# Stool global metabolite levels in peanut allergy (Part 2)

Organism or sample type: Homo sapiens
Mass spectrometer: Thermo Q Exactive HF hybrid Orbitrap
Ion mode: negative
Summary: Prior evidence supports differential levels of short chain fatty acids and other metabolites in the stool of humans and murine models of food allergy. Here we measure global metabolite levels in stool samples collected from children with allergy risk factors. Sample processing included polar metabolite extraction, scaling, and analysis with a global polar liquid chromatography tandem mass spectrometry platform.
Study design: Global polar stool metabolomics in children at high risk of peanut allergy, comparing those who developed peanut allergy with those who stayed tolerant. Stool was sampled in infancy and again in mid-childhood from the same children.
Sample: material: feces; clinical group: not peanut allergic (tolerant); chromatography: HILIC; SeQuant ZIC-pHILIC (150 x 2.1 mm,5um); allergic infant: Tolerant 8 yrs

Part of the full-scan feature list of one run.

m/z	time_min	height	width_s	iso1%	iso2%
117.9540	27.82	5.2e4	20	-	-
234.1690	27.82	4.0e4	7	-	-
458.7558	27.82	3.8e4	22	-	-
160.9122	27.84	2.0e5	12	-	-
118.9628	27.84	8.2e4	19	-	-
194.9488	27.84	4.1e4	40	-	-
238.8651	27.84	4.0e4	23	-	-
115.0391	27.84	4.0e4	14	-	-
116.9355	27.86	1.8e5	17	-	-
89.0080	27.86	8.1e4	33	-	-
116.0709	27.86	6.4e4	21	-	-
143.0705	27.86	6.0e4	19	-	-
80.0106	27.86	4.9e4	9	-	-
91.0052	27.88	3.9e4	56	-	-
159.0656	27.88	3.7e4	17	-	-
145.0974	27.90	5.7e4	10	-	-
198.9565	27.90	4.1e4	7	-	-
74.9926	27.92	1.3e5	12	-	-
129.0912	27.92	3.9e4	30	-	-
123.9798	27.92	3.5e4	11	-	-
117.0184	27.92	3.5e4	9	-	-
115.9747	27.92	3.3e4	10	-	-
116.9361	27.94	1.5e5	9	-	-
97.9828	27.94	1.1e5	11	-	-
96.0019	27.94	4.0e4	11	-	-
115.0391	27.94	3.5e4	14	-	-
117.9620	27.96	7.5e4	14	-	-
74.9667	27.96	6.7e4	9	-	-
118.9629	27.96	5.8e4	4	-	-
156.9514	27.96	4.1e4	11	-	-
89.0085	27.98	5.9e4	9	-	-
116.9347	27.98	4.1e4	7	-	-
161.9441	27.98	3.8e4	15	-	-
120.9714	28.00	4.6e4	11	-	-
93.0178	28.00	4.5e4	6	-	-
80.0106	28.00	3.8e4	18	-	-
143.0707	28.03	5.1e4	56	-	-
128.0345	28.03	4.3e4	18	-	-
105.9350	28.03	4.1e4	12	-	-
98.0237	28.03	3.6e4	56	-	-
160.9112	28.05	9.4e4	8	-	-
145.0975	28.07	5.7e4	13	-	-
97.9828	28.07	4.5e4	9	-	-
130.0866	28.09	6.4e4	14	-	-
117.0184	28.09	3.8e4	13	-	-
101.0235	28.09	3.7e4	9	-	-
94.9631	28.13	3.5e4	11	-	-
140.9648	28.13	3.4e4	17	-	-
89.0384	28.15	7.4e4	19	-	-
342.8251	28.15	3.4e4	19	-	-
162.9392	28.18	5.1e4	37	-	-
91.0368	28.18	3.7e4	9	-	-
95.9791	28.20	6.4e4	71	-	-
116.0708	28.20	6.3e4	12	-	-
93.0178	28.20	5.3e4	16	-	-
115.0392	28.20	3.6e4	17	-	-
89.0083	28.22	7.0e4	11	-	-
128.0345	28.24	3.8e4	22	-	-
143.1070	28.27	1.8e5	46	-	-
134.9603	28.31	7.3e4	29	-	-
130.0865	28.31	4.7e4	6	-	-
93.0002	28.37	9.5e4	32	-	-
121.0286	28.42	1.6e5	27	-	-
244.9053	28.42	4.1e4	30	-	-
120.9714	28.42	3.6e4	22	-	-
116.0708	28.46	5.3e4	22	-	-
92.0334	28.46	3.6e4	58	-	-
89.0383	28.48	6.7e4	20	-	-
101.0234	28.53	4.0e4	12	-	-
89.0084	28.55	6.7e4	12	-	-
91.0052	28.55	3.3e4	35	-	-
88.0393	28.57	4.6e4	53	-	-
93.0179	28.61	4.2e4	25	-	-
120.9715	28.66	3.6e4	18	-	-
101.0233	28.68	3.3e4	18	-	-
129.0549	28.74	4.1e4	25	-	-
116.0708	28.83	5.4e4	9	-	-
89.0080	28.85	7.0e4	19	-	-
130.0866	28.85	5.7e4	39	-	-
93.0179	28.85	4.1e4	9	-	-
91.0052	28.85	3.5e4	17	-	-
128.0346	28.85	3.4e4	14	-	-
120.9715	28.87	4.2e4	12	-	-
89.0383	29.00	6.2e4	14	-	-
140.9649	29.02	1.2e5	44	-	-
120.9715	29.07	3.7e4	17	-	-
95.9791	29.09	6.0e4	42	-	-
143.0707	29.11	3.6e4	30	-	-
120.9715	29.13	4.2e4	19	-	-
115.0391	29.13	3.4e4	14	-	-
101.0234	29.16	3.6e4	20	-	-
94.9631	29.16	3.4e4	12	-	-
116.0708	29.20	5.2e4	28	-	-
130.0865	29.20	5.1e4	27	-	-
129.0549	29.26	3.8e4	9	-	-
93.0178	29.33	4.8e4	31	-	-
262.9077	29.33	3.6e4	10	-	-
129.0548	29.35	4.0e4	8	-	-
91.0388	29.37	9.9e4	36	-	-
89.0382	29.40	3.9e4	9	-	-
89.0082	29.42	6.7e4	8	-	-
116.0707	29.42	4.5e4	20	-	-
89.0080	29.51	6.7e4	8	-	-
120.9715	29.51	4.4e4	20	-	-
129.0549	29.56	4.2e4	20	-	-
143.0707	29.56	4.1e4	7	-	-
101.0234	29.60	4.4e4	18	-	-
89.0386	29.62	6.9e4	11	-	-
143.0706	29.66	3.5e4	19	-	-
117.0185	29.66	3.3e4	33	-	-
134.9604	29.69	1.0e5	85	-	-
96.9763	29.73	3.5e4	13	-	-
89.0085	29.88	6.4e4	10	-	-
89.0393	29.88	5.3e4	9	-	-
